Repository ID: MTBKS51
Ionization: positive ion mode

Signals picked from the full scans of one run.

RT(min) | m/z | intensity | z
16.24 | 625.528 | 7.6e1 | -
16.24 | 426.405 | 6.9e1 | -
16.24 | 624.531 | 6.8e1 | -
16.24 | 760.572 | 6.8e1 | -
16.24 | 556.572 | 6.5e1 | -
16.24 | 691.673 | 5.4e1 | -
16.24 | 403.309 | 4.7e1 | -
16.25 | 544.487 | 1.4e2 | -
16.25 | 437.382 | 1.2e2 | -
16.25 | 676.651 | 1.2e2 | -
16.25 | 587.527 | 1.2e2 | -
16.25 | 664.668 | 1.1e2 | -
16.25 | 647.607 | 1.0e2 | -
16.25 | 499.408 | 1.0e2 | -
16.25 | 654.589 | 9.8e1 | -
16.25 | 445.122 | 9.4e1 | -
16.25 | 471.367 | 7.3e1 | -
16.25 | 427.393 | 5.9e1 | -
16.25 | 442.439 | 4.2e1 | -
16.26 | 633.159 | 1.5e2 | 1
16.26 | 445.334 | 1.3e2 | -
16.26 | 475.401 | 1.1e2 | -
16.26 | 499.397 | 9.7e1 | -
16.26 | 488.410 | 9.0e1 | -
16.26 | 671.582 | 8.9e1 | -
16.26 | 541.440 | 8.4e1 | -
16.26 | 223.070 | 8.2e1 | -
16.26 | 611.177 | 8.2e1 | -
16.26 | 500.411 | 6.9e1 | -
16.26 | 626.665 | 4.9e1 | -
16.27 | 490.442 | 1.2e2 | -
16.27 | 603.561 | 1.2e2 | -
16.27 | 642.595 | 1.1e2 | -
16.27 | 146.986 | 9.3e1 | -
16.27 | 647.621 | 7.8e1 | -
16.27 | 703.546 | 7.0e1 | -
16.27 | 553.442 | 6.7e1 | -
16.27 | 790.589 | 5.7e1 | -
16.27 | 653.674 | 5.4e1 | -
16.27 | 412.387 | 4.1e1 | -
16.28 | 697.437 | 1.5e2 | -
16.28 | 451.400 | 9.6e1 | -
16.28 | 408.365 | 7.5e1 | -
16.28 | 273.173 | 7.1e1 | -
16.28 | 542.564 | 7.1e1 | -
16.28 | 103.959 | 5.7e1 | -
16.28 | 352.307 | 4.8e1 | -
16.29 | 624.639 | 1.2e2 | -
16.29 | 486.390 | 5.7e1 | -
16.29 | 500.513 | 5.2e1 | -
16.29 | 692.705 | 4.5e1 | -
16.30 | 424.369 | 1.2e2 | -
16.30 | 663.221 | 1.1e2 | -
16.30 | 635.619 | 8.1e1 | -
16.30 | 141.965 | 4.5e1 | -
16.30 | 969.659 | 4.2e1 | -
16.30 | 584.516 | 1.2e2 | -
16.30 | 667.269 | 6.6e1 | -
16.30 | 665.204 | 5.6e1 | -
16.31 | 526.430 | 1.7e2 | -
16.31 | 610.553 | 1.6e2 | -
16.31 | 593.579 | 1.5e2 | -
16.31 | 424.374 | 1.4e2 | -
16.31 | 694.289 | 1.4e2 | 1
16.31 | 678.286 | 1.2e2 | 1
16.31 | 705.275 | 1.2e2 | -
16.31 | 1263.552 | 1.2e2 | -
16.31 | 609.033 | 1.2e2 | -
16.31 | 687.269 | 9.4e1 | -
16.31 | 637.269 | 9.0e1 | -
16.31 | 964.710 | 8.4e1 | -
16.31 | 712.294 | 7.3e1 | -
16.31 | 696.299 | 6.7e1 | -
16.31 | 1269.507 | 5.7e1 | -
16.31 | 486.505 | 4.1e1 | -
16.32 | 605.578 | 1.7e2 | -
16.32 | 621.274 | 1.6e2 | -
16.32 | 1819.850 | 1.5e2 | 1
16.32 | 608.859 | 1.5e2 | 1
16.32 | 701.282 | 1.1e2 | 1
16.32 | 645.253 | 1.1e2 | -
16.32 | 1279.560 | 1.0e2 | -
16.32 | 1251.531 | 8.8e1 | -
16.32 | 654.270 | 7.8e1 | -
16.32 | 1227.549 | 7.6e1 | 1
16.32 | 685.278 | 7.1e1 | -
16.32 | 728.294 | 5.7e1 | -
16.32 | 661.228 | 5.7e1 | -
16.32 | 1264.582 | 5.6e1 | -
16.32 | 595.251 | 5.4e1 | -
16.32 | 639.555 | 5.3e1 | -
16.32 | 721.273 | 5.0e1 | -
16.32 | 1069.669 | 5.0e1 | -
16.32 | 1053.644 | 4.9e1 | -
16.32 | 1067.659 | 4.6e1 | -
16.32 | 1099.715 | 4.1e1 | -
16.33 | 920.683 | 1.6e2 | 1
16.33 | 597.602 | 7.6e1 | -
16.33 | 584.618 | 4.5e1 | -
16.34 | 583.592 | 8.6e1 | -
16.34 | 631.279 | 5.0e1 | -
16.35 | 583.604 | 7.7e1 | -
16.35 | 582.476 | 5.7e1 | -
16.35 | 673.634 | 5.6e1 | -
16.35 | 557.458 | 1.1e2 | -
16.35 | 453.408 | 9.6e1 | -
16.35 | 925.641 | 9.0e1 | -
16.35 | 678.688 | 8.8e1 | -
16.35 | 736.510 | 5.6e1 | -
16.35 | 500.408 | 5.3e1 | -
16.36 | 596.597 | 1.7e2 | -
16.36 | 547.486 | 1.4e2 | -
16.36 | 628.202 | 4.2e1 | -
16.37 | 556.452 | 1.5e2 | -
16.37 | 525.510 | 1.4e2 | -
16.37 | 900.522 | 1.3e2 | 1
16.37 | 453.401 | 1.3e2 | -
16.37 | 654.601 | 1.2e2 | -
16.37 | 527.436 | 1.2e2 | -
16.37 | 672.623 | 1.0e2 | -
16.37 | 366.322 | 9.0e1 | -
16.37 | 569.478 | 8.7e1 | -
16.37 | 860.488 | 8.4e1 | -
16.37 | 354.294 | 7.4e1 | -
16.37 | 940.589 | 7.4e1 | -
16.37 | 426.399 | 7.4e1 | -
16.37 | 355.301 | 6.9e1 | -
16.37 | 644.475 | 6.8e1 | -
16.37 | 820.470 | 6.8e1 | -
16.37 | 420.363 | 5.8e1 | -
16.37 | 639.661 | 5.1e1 | -
16.37 | 338.348 | 4.7e1 | -
16.37 | 428.410 | 4.3e1 | -
16.38 | 542.437 | 1.5e2 | -
16.38 | 601.523 | 1.4e2 | -
16.38 | 881.617 | 1.3e2 | 1
16.38 | 462.402 | 1.0e2 | -
16.38 | 621.611 | 1.0e2 | -
16.38 | 690.680 | 9.4e1 | 1
16.38 | 448.384 | 8.6e1 | -
16.38 | 407.340 | 6.9e1 | -
16.38 | 703.549 | 6.1e1 | -
16.38 | 349.293 | 5.3e1 | -
16.39 | 445.334 | 1.2e2 | -
16.39 | 487.381 | 1.2e2 | -
16.39 | 629.556 | 1.2e2 | -
16.39 | 366.317 | 1.0e2 | -
16.39 | 649.632 | 8.9e1 | -
16.39 | 539.420 | 5.8e1 | -
16.39 | 442.434 | 4.8e1 | -
16.39 | 442.359 | 4.5e1 | -
16.39 | 470.371 | 4.2e1 | -
16.40 | 837.587 | 1.6e2 | 1
16.40 | 587.503 | 1.6e2 | -
16.40 | 518.465 | 1.6e2 | -
16.40 | 441.366 | 1.5e2 | -
16.40 | 461.382 | 1.2e2 | -
16.40 | 515.423 | 1.0e2 | -
16.40 | 443.342 | 9.9e1 | -
16.40 | 661.624 | 8.7e1 | -
16.40 | 429.320 | 7.3e1 | -
16.40 | 514.434 | 7.1e1 | -
16.40 | 665.660 | 6.4e1 | -
16.40 | 217.112 | 6.3e1 | -
16.40 | 760.572 | 5.5e1 | -
16.41 | 517.439 | 1.3e2 | -
16.41 | 503.424 | 1.3e2 | -
16.41 | 357.266 | 1.2e2 | -
16.41 | 712.622 | 1.1e2 | -
16.41 | 631.593 | 9.5e1 | -
16.41 | 541.436 | 8.3e1 | -
16.41 | 513.526 | 5.9e1 | -
16.41 | 714.685 | 4.4e1 | -
16.41 | 485.493 | 4.0e1 | -
16.41 | 642.583 | 1.7e2 | -
16.41 | 603.549 | 1.6e2 | -
16.41 | 650.650 | 1.5e2 | -
16.41 | 531.454 | 1.3e2 | -
16.41 | 498.497 | 1.3e2 | -
16.41 | 584.506 | 1.2e2 | -
16.41 | 672.638 | 1.1e2 | -
16.41 | 377.298 | 8.9e1 | -
16.41 | 422.373 | 8.7e1 | -
16.41 | 568.462 | 8.4e1 | -
16.41 | 419.343 | 7.5e1 | -
16.41 | 846.649 | 6.7e1 | -
16.41 | 570.598 | 5.6e1 | -
16.41 | 528.549 | 5.6e1 | -
16.41 | 413.378 | 4.8e1 | -
16.41 | 752.669 | 4.2e1 | -
16.41 | 100.512 | 4.2e1 | -
16.42 | 455.395 | 1.6e2 | -
16.42 | 423.359 | 1.2e2 | -
16.42 | 625.531 | 9.5e1 | -
16.42 | 499.403 | 9.2e1 | -
16.42 | 616.460 | 9.0e1 | -
16.42 | 365.291 | 6.5e1 | -
16.42 | 412.382 | 6.4e1 | -
16.42 | 363.292 | 5.8e1 | -
16.42 | 407.333 | 5.8e1 | -
